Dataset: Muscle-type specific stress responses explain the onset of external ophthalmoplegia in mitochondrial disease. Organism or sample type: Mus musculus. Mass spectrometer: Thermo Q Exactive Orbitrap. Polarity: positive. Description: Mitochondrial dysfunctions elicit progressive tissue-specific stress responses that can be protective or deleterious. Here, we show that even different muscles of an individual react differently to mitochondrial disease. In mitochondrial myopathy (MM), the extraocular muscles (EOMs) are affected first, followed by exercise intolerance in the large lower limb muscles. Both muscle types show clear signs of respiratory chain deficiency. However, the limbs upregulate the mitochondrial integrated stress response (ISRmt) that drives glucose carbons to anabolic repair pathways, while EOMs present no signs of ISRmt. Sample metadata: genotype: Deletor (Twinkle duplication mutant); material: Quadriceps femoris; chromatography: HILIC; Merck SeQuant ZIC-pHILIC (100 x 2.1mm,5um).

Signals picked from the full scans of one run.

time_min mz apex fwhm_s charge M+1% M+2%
10.09 775.314 3.1e6 9 - - -
10.11 519.231 2.2e7 10 1 20 -
10.11 525.286 1.6e7 9 1 21 -
10.11 72.056 4.0e6 21 - - -
10.13 132.077 5.2e9 10 1 0 -
10.13 650.300 6.0e6 9 1 32 -
10.13 87.079 4.2e6 20 - - -
10.15 147.076 2.3e7 3 - - -
10.17 132.095 3.9e6 12 - - -
10.17 132.057 3.0e6 13 - - -
10.17 394.216 2.7e6 7 - - -
10.17 57.045 2.5e6 14 - - -
10.19 132.081 2.2e7 9 - - -
10.19 114.066 2.1e7 19 1 5 -
10.19 132.084 1.9e7 16 - - -
10.19 132.068 1.2e7 9 - - -
10.21 132.038 8.2e6 13 - - -
10.21 278.146 3.3e6 7 - - -
10.23 132.118 8.7e6 7 - - -
10.23 439.161 7.0e6 7 1 13 -
10.25 147.077 2.3e8 6 1 6 1
10.25 110.027 3.7e6 9 - - -
10.25 101.071 2.2e6 10 - - -
10.27 130.050 1.4e8 10 1 5 -
10.29 308.091 1.5e8 10 1 10 4
10.29 84.044 8.1e6 12 - - -
10.29 615.175 2.5e6 8 - - -
10.29 147.070 2.2e6 5 - - -
10.31 88.112 2.9e6 14 - - -
10.33 106.086 1.7e7 5 - - -
10.33 133.061 9.1e6 10 - - -
10.33 74.097 4.0e6 12 - - -
10.35 257.125 6.2e6 8 1 12 -
10.40 106.086 3.0e7 12 1 5 -
10.40 146.093 1.0e7 9 - - -
10.42 148.061 7.9e7 5 1 6 1
10.44 102.055 2.4e6 12 - - -
10.44 410.180 2.3e6 10 1 15 -
10.46 184.074 8.9e7 10 1 5 1
10.46 110.071 3.9e6 8 - - -
10.48 227.114 1.1e9 13 1 10 1
10.48 271.104 4.1e7 12 1 12 2
10.48 210.088 3.3e7 14 1 9 -
10.48 156.077 3.0e7 13 1 7 -
10.48 228.111 1.6e7 13 - - -
10.48 181.109 1.3e7 14 1 8 -
10.48 198.088 1.3e7 14 1 9 -
10.48 209.104 6.2e6 12 - - -
10.48 114.061 5.7e6 10 - - -
10.48 164.082 3.9e6 14 - - -
10.48 438.202 2.5e6 20 1 19 -
10.50 453.221 3.2e7 9 1 20 3
10.52 227.102 9.0e6 13 1 8 -
10.52 227.124 5.8e6 13 - - -
10.52 227.129 3.6e6 12 - - -
10.54 132.077 1.2e9 5 - - -
10.54 90.055 5.2e7 7 1 3 -
10.54 126.022 1.9e7 5 - - -
10.54 104.071 1.3e7 9 - - -
10.54 110.071 6.1e6 9 - - -
10.54 358.183 5.2e6 5 - - -
10.54 74.097 5.1e6 19 - - -
10.54 118.086 5.0e6 26 - - -
10.54 216.063 4.4e6 10 1 8 -
10.60 158.154 3.6e7 23 1 9 -
10.60 245.113 3.0e6 10 1 13 -
10.62 76.039 2.2e6 3 - - -
10.64 106.050 2.2e7 10 1 3 1
10.66 176.056 5.9e6 8 1 7 -
10.66 60.045 2.6e6 8 - - -
10.68 170.093 8.3e6 33 - - -
10.71 76.039 4.3e7 6 1 2 -
10.73 489.115 1.6e7 9 1 15 3
10.73 134.045 1.5e7 8 1 4 -
10.75 418.156 2.4e6 9 1 16 7
10.77 133.080 3.6e6 5 - - -
10.79 176.103 2.3e8 10 1 7 1
10.79 159.077 8.2e7 5 1 6 1
10.79 212.095 4.6e7 33 1 7 1
10.79 218.114 2.2e7 9 1 9 1
10.79 194.085 3.4e6 33 - - -
10.79 245.061 2.3e6 8 - - -
10.81 173.021 5.1e6 9 1 4 -
10.83 74.097 4.8e6 13 - - -
10.85 231.098 3.1e6 12 1 9 -
10.91 132.077 8.3e8 5 1 5 -
10.91 126.022 2.6e7 5 - - -
10.91 147.077 9.3e6 5 1 5 -
10.91 133.074 8.3e6 5 - - -
10.91 241.130 6.3e6 30 - - -
10.91 162.113 4.7e6 5 - - -
10.91 204.123 2.8e6 6 - - -
10.93 118.061 1.2e7 7 1 3 -
10.93 325.043 7.4e6 11 1 10 3
10.93 74.096 6.7e6 6 - - -
10.93 114.066 6.4e6 9 - - -
10.93 168.044 5.6e6 9 1 4 4
10.93 104.071 4.8e6 11 - - -
10.93 118.086 4.8e6 28 - - -
10.93 83.060 4.3e6 14 - - -
10.95 174.149 4.2e6 14 1 9 -
10.97 360.150 3.0e7 19 1 13 3
10.97 325.113 2.6e6 21 1 13 -
11.01 156.077 1.4e7 8 1 7 -
11.03 74.097 6.1e6 8 - - -
11.03 104.071 4.5e6 6 - - -
11.12 114.066 3.6e6 7 - - -
11.12 428.037 3.6e6 16 1 11 -
11.16 137.046 1.6e8 12 1 6 -
11.16 697.102 4.1e7 12 1 25 6
11.16 97.028 5.1e6 16 1 5 -
11.16 83.060 4.8e6 16 1 5 -
11.16 138.043 2.3e6 12 - - -
11.18 349.055 3.1e8 14 1 11 2
11.18 579.074 3.5e6 13 1 18 -
11.18 231.027 2.9e6 16 1 8 -
11.34 324.059 2.6e6 9 1 10 -
11.35 213.016 3.9e6 8 1 7 -
11.35 248.053 2.4e6 9 1 5 -
11.49 522.203 7.0e6 20 1 21 5
11.61 74.097 4.4e6 11 - - -
11.71 114.066 2.3e6 5 - - -
11.73 74.097 6.7e6 5 - - -
11.73 156.077 5.7e6 7 - - -
11.91 364.065 1.2e7 10 1 10 2
11.93 205.118 6.7e6 9 1 9 1
11.93 242.642 5.2e6 12 2 22 -
11.99 132.077 7.6e6 5 - - -
12.05 132.077 6.6e6 44 - - -
12.09 156.077 9.0e6 21 - - -
12.11 305.098 1.1e7 8 1 11 2
12.11 350.156 4.1e6 9 1 14 2
12.17 156.077 1.0e7 5 - - -
12.21 74.096 5.8e6 17 - - -
12.26 156.077 9.3e6 8 - - -
12.26 74.096 6.1e6 12 - - -
12.36 176.165 1.3e7 15 1 9 -
12.44 114.066 2.5e6 8 - - -
12.56 156.077 1.1e7 17 - - -
12.56 74.097 7.5e6 8 - - -
12.56 114.066 2.7e6 8 - - -
12.56 83.060 2.4e6 13 - - -
12.56 213.099 2.2e6 70 1 9 1
12.66 156.077 7.0e6 20 - - -
12.66 74.097 6.1e6 5 - - -
12.66 114.066 2.7e6 6 - - -
12.70 126.103 5.4e6 20 1 6 -
12.72 74.097 7.9e6 23 - - -
12.76 83.060 2.3e6 14 - - -
12.92 114.066 2.4e6 7 - - -
12.94 301.153 2.6e6 12 1 11 1
13.04 156.077 7.2e6 8 - - -
13.04 132.077 2.6e6 23 - - -
13.06 74.097 6.6e6 6 - - -
13.10 74.096 7.4e6 14 - - -
13.26 114.066 2.7e6 17 - - -
13.28 203.150 7.5e6 12 1 8 1
13.34 156.077 4.4e6 21 - - -
13.40 118.086 2.7e6 7 - - -
13.46 74.096 7.8e6 6 - - -
13.46 104.107 5.9e6 4 - - -
13.55 104.107 4.2e7 5 - - -
13.57 62.060 3.5e6 8 - - -
13.61 74.096 1.1e7 9 1 4 -
13.61 114.066 2.6e6 8 - - -
13.63 105.110 5.8e6 6 1 2 -
13.63 62.060 4.8e6 4 1 2 -
13.67 114.066 2.6e6 9 - - -
13.69 104.107 1.2e8 8 - - -
13.69 62.060 4.3e6 5 1 3 -
13.73 104.107 1.2e8 6 1 6 -
13.73 189.160 1.4e7 14 1 9 -
13.73 62.060 3.6e6 8 - - -
13.81 105.110 5.7e6 7 - - -
13.83 74.097 7.8e6 13 - - -
13.87 357.250 1.7e7 17 1 20 2
13.93 179.129 8.7e6 15 2 19 -
13.93 156.077 3.0e6 26 - - -
13.95 74.097 7.8e6 9 - - -
13.95 133.097 5.6e6 15 1 5 -
14.05 74.096 7.9e6 8 - - -
14.09 74.097 6.7e6 5 - - -
14.18 74.097 8.0e6 11 - - -
14.18 114.066 2.5e6 6 - - -
14.30 114.066 2.9e6 34 - - -
14.34 74.096 7.8e6 6 - - -
14.44 74.097 7.4e6 7 - - -
14.50 74.096 7.0e6 5 - - -
14.70 74.096 8.6e6 13 - - -
14.86 147.113 2.4e6 4 - - -
14.96 246.181 5.7e7 14 1 12 1
14.96 114.066 2.4e6 11 - - -
14.98 74.097 7.7e6 12 - - -
15.02 191.103 3.2e6 13 1 8 1
15.04 147.113 4.2e7 14 1 0 -
15.04 148.116 2.7e6 13 1 6 -
15.06 74.096 8.1e6 8 - - -
15.06 114.066 2.6e6 12 - - -
15.08 130.086 1.3e7 14 1 8 1
15.16 74.096 9.6e6 8 - - -
